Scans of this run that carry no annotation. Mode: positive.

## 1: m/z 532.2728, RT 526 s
(497.1827 | 999) (515.2390 | 942) (441.1310 | 282) (514.4095 | 213) (459.1361 | 124) (453.2214 | 69) (413.1399 | 66) (523.2167 | 48) (504.1913 | 46) (415.1858 | 44) (497.8277 | 43) (303.1628 | 42) (397.1840 | 38) (471.3608 | 37) (513.2719 | 36)

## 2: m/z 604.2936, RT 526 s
(569.2725 | 999) (513.2023 | 528) (587.2610 | 476) (531.1520 | 137) (485.2095 | 99) (543.2743 | 96) (469.2357 | 77) (586.3931 | 77) (487.2275 | 65) (525.2323 | 63) (265.1662 | 46) (467.1712 | 41)

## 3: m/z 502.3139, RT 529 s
(485.2404 | 999) (484.2513 | 824) (361.2722 | 467) (493.4487 | 372) (472.3195 | 260) (467.2595 | 250) (456.2687 | 111) (458.3482 | 91) (429.1012 | 89) (459.2151 | 74) (460.1569 | 70) (492.5831 | 61) (426.3727 | 58) (442.3288 | 54) (397.2895 | 51) (453.3549 | 51) (461.0252 | 50) (494.4155 | 50) (466.3943 | 48) (486.1735 | 47) (409.1091 | 46) (444.2603 | 46)

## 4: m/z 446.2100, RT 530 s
(429.1703 | 999) (430.0885 | 475) (411.1667 | 244) (428.2472 | 239) (335.1707 | 89) (278.9668 | 49) (437.3657 | 33) (400.1861 | 31)

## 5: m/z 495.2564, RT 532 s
(395.2164 | 999) (477.2468 | 794) (221.0385 | 261) (277.1140 | 68) (377.1740 | 61) (439.1807 | 56) (347.1791 | 51) (478.2183 | 38) (219.0281 | 32)

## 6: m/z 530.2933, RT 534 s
(513.2648 | 999) (495.2759 | 847) (512.3131 | 781) (484.1926 | 413) (521.9666 | 239) (521.0551 | 193) (389.2580 | 167) (455.2210 | 115) (494.3924 | 101) (428.2426 | 96) (454.2393 | 96) (486.3846 | 95) (396.1026 | 89) (425.4421 | 87) (519.2027 | 84) (485.1976 | 80) (503.1974 | 78) (500.3404 | 72) (437.1818 | 69) (499.4340 | 69) (469.3518 | 65) (474.3305 | 64)

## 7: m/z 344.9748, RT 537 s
(327.1454 | 999) (328.2138 | 152) (329.0035 | 132) (326.1962 | 124) (299.1230 | 106) (289.1219 | 101) (285.1022 | 99) (271.1903 | 93) (272.0988 | 89) (309.1775 | 89) (315.0481 | 88) (317.2116 | 69) (288.2277 | 58) (283.2229 | 43) (313.2603 | 39) (241.1302 | 38) (275.0810 | 35) (273.1303 | 35) (301.1897 | 34) (281.2646 | 33) (245.1908 | 33) (307.1380 | 31)

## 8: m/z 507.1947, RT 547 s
(490.1508 | 999) (427.1532 | 220) (489.2514 | 181) (472.1419 | 125) (498.0791 | 41) (447.2266 | 38) (488.4283 | 35) (451.1674 | 34) (477.1909 | 33)

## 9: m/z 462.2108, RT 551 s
(445.1512 | 999) (444.2151 | 278) (453.3903 | 88) (427.2139 | 73) (431.1925 | 60) (418.2713 | 36) (434.1644 | 33)

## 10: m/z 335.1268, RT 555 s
(241.0322 | 999) (317.1319 | 285) (265.1039 | 155) (289.1558 | 82) (233.0353 | 55) (213.0269 | 40) (307.2174 | 38)

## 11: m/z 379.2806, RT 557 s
(265.1161 | 999) (309.1426 | 581) (361.1454 | 274) (333.1850 | 167) (303.1532 | 128) (362.0919 | 111) (349.2171 | 85) (233.0752 | 47) (343.1248 | 44) (323.0771 | 38) (351.1552 | 37)

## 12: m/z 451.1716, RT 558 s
(242.1488 | 999) (433.2260 | 872) (395.1070 | 527) (434.2530 | 344) (387.1785 | 236) (432.2935 | 135) (225.1154 | 106) (415.2347 | 78) (210.1599 | 68) (442.4318 | 64) (394.1671 | 64) (416.3421 | 62) (173.0251 | 62) (357.0980 | 60) (405.1310 | 56) (419.2672 | 52) (250.1439 | 51) (227.2126 | 49) (301.1944 | 42) (423.1953 | 40) (233.2180 | 37) (315.1882 | 37)

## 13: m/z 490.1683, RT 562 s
(473.1877 | 999) (472.1643 | 852) (444.1638 | 597) (427.1514 | 328) (340.0777 | 259) (279.0936 | 223) (431.1819 | 167) (281.0880 | 149) (119.0409 | 141) (132.9768 | 111) (455.2191 | 109) (409.1375 | 103) (426.1859 | 53) (413.2721 | 51) (471.4308 | 48) (383.2646 | 41) (447.1769 | 41) (434.3304 | 40) (237.0663 | 40) (414.2492 | 40) (481.1119 | 38) (297.1162 | 38)

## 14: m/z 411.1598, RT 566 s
(133.0173 | 999) (243.0741 | 777) (393.1984 | 573) (317.0780 | 295) (293.1258 | 270) (355.1693 | 267) (261.0839 | 221) (237.0898 | 197) (277.1451 | 150) (210.1458 | 139) (265.0823 | 134) (394.2212 | 120) (110.9925 | 110) (305.1060 | 87) (337.1669 | 67) (196.1344 | 55) (365.2803 | 54) (211.0536 | 43) (267.0919 | 41) (383.3210 | 39) (375.2370 | 39) (215.0419 | 35)

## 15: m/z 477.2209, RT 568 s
(460.1901 | 999) (459.2736 | 461) (259.1148 | 181) (477.2241 | 118) (421.2260 | 116) (383.1001 | 90) (461.0647 | 84) (431.2051 | 82) (441.2068 | 72) (442.1741 | 67) (417.2001 | 51) (267.2385 | 47) (309.1191 | 40) (468.2608 | 35) (119.1593 | 34) (468.9345 | 34) (449.1331 | 33) (400.2548 | 31)

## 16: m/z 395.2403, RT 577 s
(221.0749 | 999) (277.1266 | 376) (339.1638 | 369) (201.0229 | 162) (377.1825 | 147) (347.1682 | 85) (295.1370 | 66) (203.0675 | 50) (85.0120 | 45) (83.0421 | 43) (101.0228 | 36) (175.0565 | 34) (239.0790 | 33)

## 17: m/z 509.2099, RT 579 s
(492.1761 | 999) (491.2558 | 832) (453.1672 | 419) (424.0792 | 248) (474.2030 | 206) (481.2680 | 117) (381.1578 | 101) (490.5075 | 99) (465.2972 | 90) (463.2898 | 83) (479.2805 | 75) (473.2543 | 65) (500.9161 | 60) (500.0488 | 60) (395.2619 | 49) (297.1589 | 40) (409.2425 | 38) (429.2747 | 37) (411.1756 | 37) (449.1465 | 34) (433.2228 | 33) (415.1345 | 32)

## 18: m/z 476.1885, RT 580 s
(119.0273 | 999) (430.1936 | 794) (459.2152 | 577) (399.1377 | 445) (458.2140 | 309) (279.0696 | 305) (251.1031 | 302) (420.1965 | 274) (413.1658 | 260) (267.1229 | 203) (356.0427 | 154) (441.2260 | 145) (297.1084 | 106) (132.9817 | 90) (400.1305 | 68) (419.2032 | 67) (338.0462 | 61) (223.1329 | 60) (180.0018 | 55) (476.1952 | 48) (263.0743 | 45) (250.1637 | 41)

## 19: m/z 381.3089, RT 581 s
(364.2144 | 999) (363.2220 | 952) (346.2386 | 805) (328.2219 | 170) (347.2159 | 120) (329.2147 | 113) (311.1721 | 81) (335.1772 | 71) (364.8595 | 47) (345.1585 | 44)

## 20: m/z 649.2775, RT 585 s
(530.1710 | 999) (614.2460 | 656) (632.2893 | 571) (588.2626 | 558) (514.2226 | 495) (532.2051 | 396) (558.1368 | 325) (576.1472 | 323) (631.4628 | 304) (420.1324 | 149) (512.1578 | 134) (570.2409 | 106) (613.4767 | 73) (603.1293 | 44) (630.5959 | 40) (336.0421 | 37) (589.2716 | 31)

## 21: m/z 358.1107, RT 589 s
(340.0797 | 999) (312.1183 | 542) (341.0902 | 464) (191.0516 | 460) (295.0974 | 330) (149.0087 | 180) (342.0098 | 148) (269.0888 | 105) (323.1305 | 104) (213.0382 | 89) (294.0388 | 87) (277.0517 | 70) (282.0678 | 58) (167.0753 | 54) (322.1634 | 53) (211.0599 | 50) (296.1936 | 45) (194.0612 | 42) (247.0222 | 42) (330.1362 | 40) (107.0962 | 37) (246.0172 | 32)

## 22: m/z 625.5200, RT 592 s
(339.2517 | 999) (341.3017 | 282) (607.2387 | 167) (608.2250 | 116) (269.1906 | 60) (590.2841 | 45) (475.3601 | 43) (203.1410 | 42) (340.1489 | 36) (609.3150 | 33)

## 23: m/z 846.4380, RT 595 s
(661.6165 | 999) (415.1635 | 995) (432.1693 | 695) (828.5441 | 477) (811.3494 | 309) (586.5402 | 288) (507.3429 | 255) (283.0289 | 176) (827.7066 | 175) (829.4589 | 160) (647.6382 | 116) (793.4052 | 106) (563.9818 | 104) (801.3580 | 95) (459.3329 | 83) (564.6441 | 79) (803.4089 | 70) (810.4001 | 69) (711.5750 | 66) (815.7208 | 64) (415.9623 | 63) (643.6570 | 57)

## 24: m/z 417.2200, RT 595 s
(119.0850 | 999) (120.0883 | 656) (121.0916 | 155)

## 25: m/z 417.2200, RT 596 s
(119.0562 | 999) (120.0625 | 742) (297.1151 | 234) (121.0757 | 198) (296.1232 | 177) (126.9883 | 83) (279.0867 | 75) (278.1255 | 54) (133.0214 | 52) (399.2105 | 50) (295.1124 | 46) (91.0658 | 40) (134.0250 | 40) (128.0062 | 40) (281.1219 | 30)

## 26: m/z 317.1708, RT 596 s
(299.1394 | 999) (261.0357 | 223) (271.1161 | 201) (279.1451 | 156) (289.2065 | 89) (281.1737 | 55) (300.2059 | 43) (273.0758 | 38) (275.1412 | 38) (198.1251 | 34)

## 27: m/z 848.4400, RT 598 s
(663.6494 | 999) (831.5170 | 908) (830.5737 | 832) (813.4243 | 760) (649.5755 | 712) (747.6230 | 647) (415.1960 | 490) (785.3358 | 457) (829.4611 | 456) (417.2765 | 449) (761.6467 | 412) (812.7700 | 394) (805.2736 | 340) (775.2939 | 300) (434.2663 | 289) (416.2632 | 287) (433.3508 | 249) (662.8619 | 230) (459.3572 | 229) (786.5175 | 229) (718.2145 | 224) (729.4391 | 219)

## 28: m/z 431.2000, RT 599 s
(135.0449 | 999) (297.1099 | 710) (413.1827 | 402) (119.0458 | 383) (279.1076 | 190) (281.1071 | 118) (414.2201 | 112) (280.1211 | 85) (412.2250 | 48) (311.2205 | 45) (133.0392 | 44) (320.9111 | 30)

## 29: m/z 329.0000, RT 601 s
(252.9726 | 999) (199.0262 | 677) (250.9863 | 519) (293.1245 | 417) (311.1722 | 276) (294.1370 | 129) (200.0203 | 122) (174.9505 | 110) (255.0753 | 66) (209.0593 | 57) (176.9383 | 54) (252.2448 | 46) (273.1165 | 43) (310.1917 | 42) (312.1380 | 36) (253.9739 | 34) (269.1093 | 30)

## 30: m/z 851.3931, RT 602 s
(437.1945 | 999) (833.5157 | 224) (666.5823 | 208) (652.6313 | 181) (832.7976 | 99) (816.3657 | 99) (834.4302 | 92) (421.2422 | 64) (665.5455 | 59) (717.3560 | 48) (453.3466 | 32) (764.6822 | 32) (815.5001 | 31)

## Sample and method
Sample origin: Homo sapiens
Mass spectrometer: LTQ Orbitrap Velos
Preparation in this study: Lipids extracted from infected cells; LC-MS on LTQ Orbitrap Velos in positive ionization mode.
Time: 36 h post-infection
Strain: 2B4
Dose: MOI 5
Method: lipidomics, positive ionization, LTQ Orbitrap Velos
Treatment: icSARS-CoV infection
Material: cells
Project: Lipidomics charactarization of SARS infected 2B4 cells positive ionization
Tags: proteomics
Repository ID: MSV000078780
